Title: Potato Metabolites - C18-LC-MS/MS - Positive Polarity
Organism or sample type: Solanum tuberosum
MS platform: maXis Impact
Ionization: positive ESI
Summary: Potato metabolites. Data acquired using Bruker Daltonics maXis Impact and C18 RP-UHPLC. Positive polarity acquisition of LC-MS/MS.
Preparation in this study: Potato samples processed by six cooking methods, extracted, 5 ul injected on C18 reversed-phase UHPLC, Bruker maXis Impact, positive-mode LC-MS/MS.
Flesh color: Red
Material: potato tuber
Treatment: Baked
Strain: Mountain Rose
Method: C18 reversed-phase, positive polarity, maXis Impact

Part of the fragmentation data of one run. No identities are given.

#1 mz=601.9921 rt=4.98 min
84.0828(16),
120.0801(22),
129.1018(100),
130.0477(14),
130.0842(14),
131.0820(19),
136.0760(29),
147.0428(14),
147.1122(20),
159.0768(33),
169.0972(13),
169.1346(17),
171.1487(79),
172.0720(25),
175.1178(20),
186.1235(13),
199.1422(29),
200.1085(14),
201.1210(27),
208.1105(13),
211.1431(12),
216.0977(23),
229.0904(22),
260.1951(21),
271.0624(15),
276.1697(18),
283.0585(15),
285.1202(19),
312.1902(11),
313.1156(15),
330.1376(36),
359.1167(12),
384.1870(12),
389.2648(13),
429.2111(17),
535.3570(18)

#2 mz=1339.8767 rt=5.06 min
271.0566(100),
272.0592(17),
433.1062(30),
434.1103(7),
725.1985(39),
726.2005(17),
727.2023(5),
887.2479(59),
888.2516(28),
889.2535(9)

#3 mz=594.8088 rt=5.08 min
86.0995(20),
87.0568(23),
112.0873(27),
120.0802(79),
129.1012(56),
136.0743(40),
155.0797(16),
157.0965(17),
169.0603(18),
175.1171(21),
183.1465(29),
195.0734(18),
197.1277(33),
208.1085(19),
209.0923(22),
226.1189(21),
227.1112(23),
243.1414(19),
271.0581(68),
351.0841(23),
374.1781(17),
376.1917(31),
425.2102(29),
450.2657(26),
486.2538(100),
486.7563(40),
487.2563(19),
504.2856(16),
539.2529(58),
587.2896(19),
590.3035(22),
590.5536(25),
594.8087(51)

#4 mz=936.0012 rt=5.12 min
120.0804(19),
129.1000(17),
136.0747(16),
147.0424(20),
147.0768(17),
191.1193(16),
215.1021(21),
243.1065(20),
261.1230(14),
268.1259(42),
271.0594(100),
272.0614(14),
285.1553(23),
286.1363(36),
293.1001(14),
301.0700(18),
333.1561(17),
350.1804(29),
357.1775(27),
391.1953(56),
392.1959(24),
433.1119(18),
440.2139(38),
441.2180(16),
458.2203(31),
461.2127(18),
476.2790(15),
553.3000(31),
658.3452(23),
707.4002(15),
755.2171(17),
771.4075(17),
788.4268(29),
917.2717(15),
934.4969(47),
935.9989(85)

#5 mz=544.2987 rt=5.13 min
84.0842(12),
86.0971(9),
110.0711(11),
120.0825(32),
129.1024(100),
130.0493(20),
130.1063(9),
136.0747(15),
147.0763(16),
183.1484(12),
187.1058(8),
200.1374(11),
201.1220(25),
207.1123(14),
222.1228(11),
226.1160(10),
228.1335(9),
229.1197(13),
230.0760(14),
240.1327(10),
246.1441(9),
254.1124(10),
254.1480(10),
276.1679(10),
298.1374(10),
308.1606(9),
326.1728(21),
343.1947(9),
386.1666(11),
412.2193(9),
440.2149(19),
457.2399(22),
473.2509(8),
483.2180(8),
491.2610(15),
492.2527(9)

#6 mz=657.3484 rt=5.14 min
101.0709(23),
102.0565(22),
110.0710(17),
120.0797(41),
129.1019(100),
130.0516(21),
136.0737(18),
150.0574(15),
169.1341(14),
181.0983(16),
183.1477(34),
208.1037(19),
209.0917(28),
212.1020(14),
213.1591(17),
226.1166(40),
227.1031(22),
243.1447(35),
244.1329(16),
256.1211(15),
261.1522(41),
283.1073(15),
323.1323(15),
325.1861(26),
326.1705(19),
340.1961(15),
486.2553(27),
486.7563(23),
607.3176(16),
635.8301(53),
636.3309(20),
645.6693(14),
651.3417(44),
651.6731(37),
652.0002(16),
657.3441(73)

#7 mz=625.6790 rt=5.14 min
84.0454(3),
84.0928(5),
86.0971(4),
103.0575(4),
120.0812(21),
121.0819(5),
129.1024(10),
136.0754(17),
147.0446(8),
181.0940(4),
191.1165(4),
191.9661(4),
198.0842(4),
200.1387(4),
219.1097(5),
227.0980(4),
233.1283(5),
261.1221(7),
262.1270(3),
291.9417(3),
309.9517(4),
333.1533(4),
393.9679(8),
413.9729(5),
415.9733(5),
455.9831(3),
456.9944(4),
475.9916(5),
477.9908(11),
540.0056(9),
541.0049(16),
542.0142(4),
558.0128(5),
622.0283(58),
623.0303(100),
624.0312(27)

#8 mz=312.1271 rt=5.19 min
89.0412(5),
117.0353(29),
134.0377(5),
145.0307(100),
146.0334(9),
149.0616(18),
177.0571(77),
178.0602(6)

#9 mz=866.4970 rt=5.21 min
866.4974(100)

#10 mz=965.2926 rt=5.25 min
83.0537(12),
111.0468(11),
126.0542(10),
129.1006(13),
136.0748(9),
145.0420(9),
147.0438(20),
151.0384(50),
177.0545(100),
185.1299(10),
193.0435(9),
195.0322(9),
204.0861(16),
243.1013(14),
249.0494(9),
271.0579(84),
272.0642(13),
287.0542(31),
289.0719(12),
290.0737(10),
293.0995(32),
301.0693(22),
302.0715(13),
305.0988(21),
319.0802(82),
320.0841(14),
323.1105(66),
324.1181(17),
367.0958(9),
397.1941(8),
401.0804(9),
647.0182(9),
725.2009(21),
760.7119(9),
788.4557(9),
948.2860(10)

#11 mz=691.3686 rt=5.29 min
102.0550(10),
104.0540(9),
120.0785(9),
129.1014(33),
136.0754(10),
167.0793(14),
173.1266(61),
183.1107(27),
183.1485(9),
185.0905(35),
199.1074(11),
201.1213(73),
231.1671(22),
233.0932(100),
243.0790(16),
261.0876(94),
282.1772(16),
312.1513(11),
314.1478(18),
315.1469(10),
330.1626(11),
332.2166(17),
342.1428(17),
360.1537(42),
361.1586(11),
425.1815(50),
426.1835(12),
443.1910(66),
444.1945(26),
461.2013(32),
462.1985(14),
524.2465(11),
542.2593(46),
543.2644(15),
560.2681(16),
691.3785(13)

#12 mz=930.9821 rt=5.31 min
120.0808(11),
187.1083(4),
199.1070(7),
212.1009(14),
217.1319(17),
219.1332(11),
245.1258(14),
271.0556(11),
281.1186(7),
299.1321(13),
328.1620(4),
346.1717(10),
370.2029(6),
380.1875(15),
398.2001(16),
485.2299(6),
562.2437(8),
616.3243(37),
617.3268(13),
761.3806(5),
772.3793(5),
772.8831(4),
807.9226(6),
808.4219(6),
808.9188(4),
812.9094(5),
813.9079(4),
821.9167(9),
822.4230(9),
822.9205(4),
857.4407(5),
865.4308(6),
890.4126(4),
922.4733(6),
922.9811(6),
930.9830(100)

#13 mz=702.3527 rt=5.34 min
120.0793(11),
129.1006(45),
130.0474(27),
147.0742(50),
183.1463(60),
185.0528(25),
195.0364(12),
201.1191(12),
202.0784(17),
211.1392(24),
213.0470(14),
229.1143(12),
230.0732(87),
246.1405(22),
276.1653(19),
298.1351(14),
310.0985(14),
316.1471(12),
326.1657(100),
327.1245(33),
327.1674(23),
363.1952(11),
374.1956(10),
411.2536(10),
412.2122(10),
440.2055(10),
445.2008(11),
491.2537(16),
502.2913(18),
538.2051(17),
555.2311(21),
587.8176(47),
588.3195(32),
588.8196(10),
590.3191(14),
649.3555(13)

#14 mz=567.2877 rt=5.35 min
84.0810(13),
110.0712(14),
120.0793(81),
129.1009(64),
130.0819(10),
136.0739(14),
159.0878(10),
159.1059(11),
166.0834(100),
167.0841(21),
171.1100(12),
183.1456(32),
187.1045(21),
187.1373(11),
207.1088(25),
211.1398(20),
212.0979(10),
228.1674(13),
230.0723(17),
253.1141(57),
254.1146(19),
308.1576(9),
313.1444(16),
325.1819(9),
326.1668(70),
327.1269(12),
341.1394(17),
343.1905(13),
358.1699(10),
386.1609(18),
397.2402(12),
412.2110(11),
425.2308(11),
440.2090(19),
457.2318(23),
458.2296(9)

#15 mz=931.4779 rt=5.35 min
84.0798(8),
120.0776(26),
145.0450(8),
147.0418(18),
148.0466(7),
171.1076(9),
186.1169(8),
187.1045(7),
199.1060(8),
209.1010(9),
212.0988(16),
215.1342(8),
217.1282(9),
245.1221(15),
263.1345(9),
271.0547(39),
281.1180(10),
293.0947(16),
299.1309(13),
346.1689(8),
380.1856(10),
398.1955(11),
433.0994(8),
485.2301(10),
562.2412(10),
616.3159(44),
617.3212(12),
699.3502(8),
772.3701(9),
807.9178(10),
813.4092(14),
821.9114(14),
822.4166(10),
822.9170(8),
854.4651(8),
931.4771(100)

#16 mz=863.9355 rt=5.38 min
86.0964(7),
120.0802(7),
129.1008(12),
136.0721(9),
147.0436(8),
169.1306(7),
183.1443(9),
211.1415(7),
214.1496(7),
228.1329(8),
242.1459(7),
271.0568(10),
272.1220(8),
293.0989(10),
295.1634(8),
301.1077(9),
329.1373(7),
340.1247(7),
343.1543(10),
360.1763(7),
471.2143(13),
486.2440(8),
542.2834(11),
543.2838(10),
552.2642(8),
570.2780(17),
607.3041(8),
733.3398(11),
734.3431(7),
784.4120(9),
797.9209(8),
807.4060(8),
855.4243(27),
855.9282(22),
856.4249(11),
863.9363(100)

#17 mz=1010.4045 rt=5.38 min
107.0445(21),
110.0701(59),
120.0777(32),
129.0997(28),
136.0794(23),
145.0496(17),
147.0414(59),
148.0418(17),
159.0901(27),
168.0610(21),
173.1213(17),
181.1073(47),
204.0808(30),
209.1015(42),
226.1566(15),
233.1220(17),
262.1252(16),
271.0554(100),
272.0551(26),
278.1078(21),
293.0957(73),
324.1247(20),
336.1195(16),
346.1648(16),
356.1464(18),
391.2036(20),
476.2735(20),
659.3071(16),
685.3541(21),
725.1922(17),
758.4208(25),
1005.4234(18),
1007.4892(20),
1008.0433(20),
1008.5245(18),
1010.4116(54)

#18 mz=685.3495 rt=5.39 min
86.0974(5),
129.0999(6),
136.0742(38),
137.0775(4),
147.0440(4),
182.0777(4),
199.1785(10),
200.0993(5),
200.1367(6),
227.1734(8),
228.1301(7),
233.0899(17),
250.1153(14),
261.0834(13),
278.1107(100),
279.1124(18),
295.1607(7),
346.1716(7),
363.1966(4),
391.1918(38),
392.1945(7),
459.2578(4),
476.2765(4),
504.2775(5)

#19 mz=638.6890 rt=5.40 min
123.0434(5),
129.1003(11),
165.0528(4),
185.1256(5),
221.1267(3),
222.1103(100),
223.1136(14),
236.1255(10),
293.1829(71),
294.1854(13),
456.2444(70),
457.2414(28),
458.2374(7),
474.2548(59),
475.2573(20)

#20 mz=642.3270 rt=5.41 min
84.0812(4),
86.0980(6),
110.0700(4),
120.0804(6),
123.0420(7),
129.1008(29),
136.0731(12),
147.0752(4),
157.1296(5),
159.0901(5),
165.0526(7),
169.1310(8),
173.1266(6),
185.1266(5),
199.1042(5),
201.1203(4),
221.1263(5),
222.1099(100),
223.1131(55),
224.1156(9),
226.1165(5),
227.0982(4),
236.1266(8),
237.1277(8),
293.1824(56),
294.1860(49),
295.1888(13),
456.2441(30),
457.2461(73),
458.2443(32),
459.2442(6),
474.2538(28),
475.2587(54),
476.2609(24),
639.3044(26),
640.3073(20)

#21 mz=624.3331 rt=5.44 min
86.0972(7),
120.0800(20),
129.1012(13),
159.1107(4),
166.0843(44),
167.0856(5),
183.1468(9),
185.1624(18),
187.1052(14),
207.1099(10),
211.1404(4),
213.1571(7),
215.0994(5),
230.0741(6),
235.1053(4),
244.1245(6),
253.1149(40),
254.1159(5),
326.1667(19),
327.1675(5),
334.1843(4),
341.1418(5),
358.1660(7),
393.9651(4),
440.2094(4),
448.2424(9),
448.7431(5),
456.2766(6),
475.9881(5),
477.9826(6),
539.9984(16),
553.2908(4),
558.0104(5),
570.3174(15),
571.3193(5),
622.0227(100)

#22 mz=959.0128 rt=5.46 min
110.0692(9),
129.1015(10),
147.1104(9),
159.0876(8),
171.0761(7),
197.0904(13),
215.0995(22),
226.1527(7),
240.1281(8),
256.1205(6),
258.1411(8),
260.1910(9),
268.1266(20),
271.0588(9),
286.1360(32),
287.1387(9),
293.0922(6),
369.1717(29),
370.1736(7),
374.2410(7),
387.1817(22),
452.2075(34),
453.2205(8),
470.2175(41),
471.2197(12),
488.2280(11),
488.2721(9),
583.3005(23),
584.3120(8),
601.3435(10),
612.2565(7),
670.3347(13),
783.4211(8),
956.4852(9),
957.5040(9),
959.0120(100)

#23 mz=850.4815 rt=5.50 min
84.0806(1),
110.0710(2),
115.0855(1),
120.0803(3),
129.1017(2),
136.0734(1),
157.1320(1),
159.0834(1),
169.1320(1),
183.1461(2),
186.0891(1),
187.0980(1),
189.0802(1),
197.1235(2),
201.1195(1),
212.0985(1),
213.1584(1),
215.0984(2),
229.1118(1),
233.1579(1),
263.1352(3),
271.0575(1),
274.1136(1),
276.1293(2),
293.1018(1),
326.1558(1),
328.1782(3),
475.2527(1),
505.2119(1),
586.2941(1),
732.3455(1),
846.9513(2),
847.4482(2),
847.9399(1),
848.4406(1),
850.4818(100)

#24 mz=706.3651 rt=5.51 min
86.0963(40),
110.0707(16),
120.0789(40),
129.1012(57),
132.1003(15),
136.0732(61),
143.1159(20),
157.1310(29),
159.0873(23),
169.1296(14),
171.1074(38),
173.1261(20),
183.0730(14),
185.1250(100),
201.0808(15),
201.1221(34),
202.0799(17),
205.1153(23),
211.1398(26),
226.1517(19),
229.1141(21),
243.1309(41),
263.1345(18),
284.1920(19),
295.1569(43),
314.1668(57),
315.1628(15),
370.1887(18),
385.2390(15),
413.2337(60),
486.2444(24),
692.8419(49),
693.3402(27),
693.8542(25),
704.4201(15),
706.3595(25)

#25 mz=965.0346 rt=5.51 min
85.0259(27),
86.0963(28),
110.0704(20),
115.0471(23),
129.0997(76),
130.0664(19),
130.1031(21),
138.0527(21),
147.0421(21),
153.0621(20),
159.0871(20),
185.1253(21),
200.1349(20),
201.1263(19),
226.1537(19),
228.1334(22),
246.1441(18),
249.0891(36),
254.1439(26),
271.0558(30),
293.0977(30),
298.2079(28),
299.1954(28),
320.1320(24),
356.1890(19),
358.1831(20),
366.1801(21),
392.2299(19),
430.2328(22),
474.2368(24),
502.2953(21),
718.3456(19),
754.4375(20),
956.5513(19),
963.5132(29),
965.0372(100)

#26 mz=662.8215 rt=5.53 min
84.0819(4),
120.0806(6),
129.1014(15),
136.0744(5),
166.0851(5),
173.1272(42),
174.1298(4),
201.1219(17),
202.0782(4),
217.1324(3),
226.1159(3),
230.0742(9),
235.1057(4),
240.1326(4),
244.1258(4),
263.1367(100),
264.1402(14),
315.1635(3),
359.1182(8),
360.1193(3),
373.1722(4),
430.1909(3),
476.2802(3),
504.2766(4),
559.2321(3),
602.2418(5)

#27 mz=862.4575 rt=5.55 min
120.0829(1),
129.1033(1),
263.1366(1),
860.4548(1),
862.4574(100)

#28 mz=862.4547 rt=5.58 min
110.0725(2),
120.0799(1),
129.1018(4),
136.0762(2),
141.1455(1),
147.0455(1),
147.0737(2),
159.0869(2),
166.0891(1),
183.1465(1),
186.0920(1),
197.1281(3),
199.1075(1),
201.1233(2),
211.1395(1),
214.1527(1),
227.1024(1),
245.1784(2),
257.0822(1),
271.0590(1),
298.1765(1),
318.0916(1),
326.1718(2),
327.1380(2),
341.1819(1),
440.2312(1),
632.3229(1),
678.3509(2),
732.7749(2),
809.4092(1),
817.0855(1),
856.4919(1),
859.7935(2),
860.1214(3),
860.4521(3),
862.4531(100)

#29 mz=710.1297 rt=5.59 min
86.0982(10),
110.0712(27),
129.1024(19),
136.0754(7),
157.0955(6),
169.1318(12),
173.1282(11),
183.1116(10),
183.1476(12),
185.0901(6),
187.1052(6),
197.1265(15),
199.1763(7),
201.1220(13),
203.0666(8),
211.1439(7),
263.1370(100),
264.1396(15),
274.1019(9),
282.1791(11),
300.1165(12),
315.1632(7),
363.7017(17),
364.2052(7),
371.1541(6),
377.6984(25),
378.2030(10),
425.2366(12),
434.2385(9),
454.1902(9),
472.1976(9),
543.3055(27),
543.8038(7),
567.2726(7),
589.3408(6),
617.3372(15)

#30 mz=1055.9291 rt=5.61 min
110.0715(69),
111.0787(15),
129.0621(13),
129.0990(15),
132.0829(12),
136.0741(16),
138.0544(12),
147.0414(17),
147.0733(12),
155.0834(14),
159.0901(32),
163.0567(14),
181.1039(12),
204.0843(14),
233.1230(19),
240.0984(13),
271.0598(20),
281.1505(15),
349.1588(38),
377.1557(44),
378.1494(15),
378.2054(24),
389.1006(14),
420.1924(15),
429.2978(23),
448.1896(19),
545.2149(24),
546.1792(13),
563.2151(73),
564.2129(24),
912.1444(14),
990.8940(12),
1026.8940(13),
1051.1672(17),
1051.4376(21),
1055.9348(100)

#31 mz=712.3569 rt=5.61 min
110.0724(32),
120.0797(20),
129.1010(39),
136.0745(18),
169.0921(11),
169.1315(16),
173.1270(16),
183.1150(26),
183.1483(13),
185.1594(11),
187.1080(15),
197.1248(21),
201.1207(21),
203.0645(18),
211.1442(20),
219.1302(13),
227.1062(15),
227.1756(12),
229.1155(11),
230.1443(11),
253.1151(11),
263.1377(100),
264.1405(13),
280.1689(13),
298.1723(13),
300.1172(23),
364.2013(12),
371.1551(23),
378.2020(11),
425.2359(22),
454.1920(20),
472.2029(26),
484.2378(14),
547.8148(32),
552.8247(47),
553.3228(34)

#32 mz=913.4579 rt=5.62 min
86.0989(28),
120.0763(45),
129.1016(100),
136.0760(42),
138.0522(36),
145.0529(28),
147.0431(42),
147.0767(74),
151.0871(29),
159.0892(31),
183.1487(32),
200.1027(30),
200.1352(37),
211.1365(34),
213.1603(35),
226.1527(38),
244.0911(73),
249.1640(34),
271.0590(60),
293.0959(32),
301.0688(43),
326.1701(64),
327.1665(44),
354.1434(34),
358.1342(41),
397.2429(30),
425.2331(53),
556.3345(72),
557.3336(58),
568.2651(34),
580.2271(32),
683.2921(45),
760.8654(29),
782.3572(93),
783.3652(41),
913.4568(83)

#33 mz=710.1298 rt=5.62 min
86.0968(38),
110.0710(34),
120.0803(29),
128.1059(20),
129.1020(54),
136.0764(51),
155.1139(20),
169.1322(34),
171.1153(28),
173.1269(26),
183.1469(81),
197.1259(27),
198.0888(21),
201.1208(21),
203.0657(23),
211.1429(45),
228.1306(30),
229.0928(27),
230.0733(21),
245.1844(21),
263.1369(100),
264.1399(32),
274.1012(20),
300.1159(35),
326.1757(20),
342.1749(26),
342.2344(44),
343.1600(22),
352.7075(31),
363.7034(20),
454.1848(20),
528.7728(22),
537.2870(39),
537.7835(40),
547.8176(41),
704.4042(21)

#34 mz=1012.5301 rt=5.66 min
183.1488(8),
211.1436(9),
214.1180(9),
244.0913(11),
326.1701(25),
343.1618(10),
358.1320(8),
425.2372(19),
426.2387(5),
440.2110(8),
457.2025(25),
458.2022(5),
537.2265(6),
539.2820(6),
554.2549(8),
556.3325(57),
557.3364(19),
569.2567(5),
622.3162(5),
650.3086(6),
667.3388(11),
668.3329(6),
670.3754(5),
764.3530(5),
765.3412(11),
782.3661(32),
783.3673(13),
784.3645(5),
853.4437(5),
864.4121(13),
865.4125(7),
881.4338(45),
882.4380(20),
883.4367(7),
1008.8641(5),
1012.5306(100)

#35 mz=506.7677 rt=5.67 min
86.0990(16),
120.0797(40),
132.1018(39),
142.0848(11),
155.1198(13),
159.0892(16),
169.0958(26),
183.1481(47),
186.1225(12),
187.1064(54),
195.0747(11),
197.0922(28),
199.0698(10),
211.1431(16),
214.1180(73),
215.1073(11),
216.0955(19),
226.0816(23),
231.1687(19),
243.1072(11),
244.0918(46),
245.0954(11),
326.1698(100),
327.1717(16),
341.1119(13),
343.1600(35),
358.1330(25),
395.1537(14),
400.7064(11),
406.1584(14),
412.1803(15),
425.2328(10),
429.2146(14),
440.1782(13),
440.2074(15),
457.2020(43)

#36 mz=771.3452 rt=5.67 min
98.0596(15),
110.0709(22),
120.0805(28),
129.1007(24),
136.0761(48),
147.0468(17),
152.0743(15),
159.0905(78),
160.0948(18),
169.0826(21),
170.0596(41),
171.0909(64),
181.0944(41),
185.1625(22),
187.0851(20),
188.0675(32),
199.1039(18),
201.1256(19),
204.1148(19),
208.1041(22),
209.0919(34),
211.1453(31),
215.0822(47),
217.0942(31),
217.1368(16),
229.1203(18),
283.1379(16),
314.1479(55),
316.1608(21),
359.1721(34),
360.1542(100),
361.1588(33),
395.1694(53),
396.1710(28),
397.1787(17),
771.3442(19)

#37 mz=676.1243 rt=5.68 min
86.0983(19),
129.1025(14),
130.0864(10),
133.0610(6),
136.0752(52),
137.0794(8),
147.1136(8),
183.1129(8),
183.1488(12),
185.1645(93),
186.1662(11),
199.1075(69),
200.1091(9),
201.1226(22),
211.1434(13),
213.1592(69),
214.1617(9),
227.1022(100),
228.1046(12),
229.1180(9),
235.1430(14),
244.0944(10),
251.1021(6),
260.1947(8),
279.0969(5),
326.1702(26),
326.2426(7),
340.1843(8),
350.2183(7),
439.2532(5),
594.5623(5),
594.8127(7),
604.2589(6),
623.0826(6)

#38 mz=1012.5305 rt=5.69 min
183.1484(10),
214.1197(12),
215.1018(12),
244.0953(13),
271.0595(9),
326.1693(49),
343.1605(15),
358.1333(10),
397.2414(9),
412.1809(9),
425.2395(33),
426.2375(13),
440.1752(13),
440.2153(15),
457.2030(40),
539.2745(13),
551.2531(10),
554.2571(12),
556.3315(79),
557.3330(17),
650.3120(14),
667.3405(20),
668.3396(11),
670.3770(14),
764.3501(13),
765.3416(12),
782.3641(38),
783.3622(22),
864.4158(20),
865.4091(12),
881.4343(47),
882.4346(29),
883.4378(9),
1010.4557(13),
1010.5604(9),
1012.5297(100)

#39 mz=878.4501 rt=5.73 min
84.0823(32),
129.1011(100),
136.0762(70),
183.1498(28),
185.1243(25),
201.1196(26),
213.1569(32),
216.0978(68),
227.1020(30),
228.1404(25),
235.1440(33),
244.0922(62),
260.1297(25),
263.1387(29),
271.0607(31),
362.2087(27),
427.2301(53),
435.7144(37),
473.1547(52),
493.2411(31),
572.2817(27),
645.1051(31),
645.3516(35),
645.6105(48),
689.3574(27),
725.3613(27),
817.1020(25),
817.7674(30),
859.4807(38),
859.8143(26),
860.1401(31),
868.5099(46),
869.5093(41),
870.4343(62),
871.4383(27),
878.4536(98)

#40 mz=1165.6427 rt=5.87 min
852.5108(100),
853.5129(60),
854.5177(18),
855.5151(3)
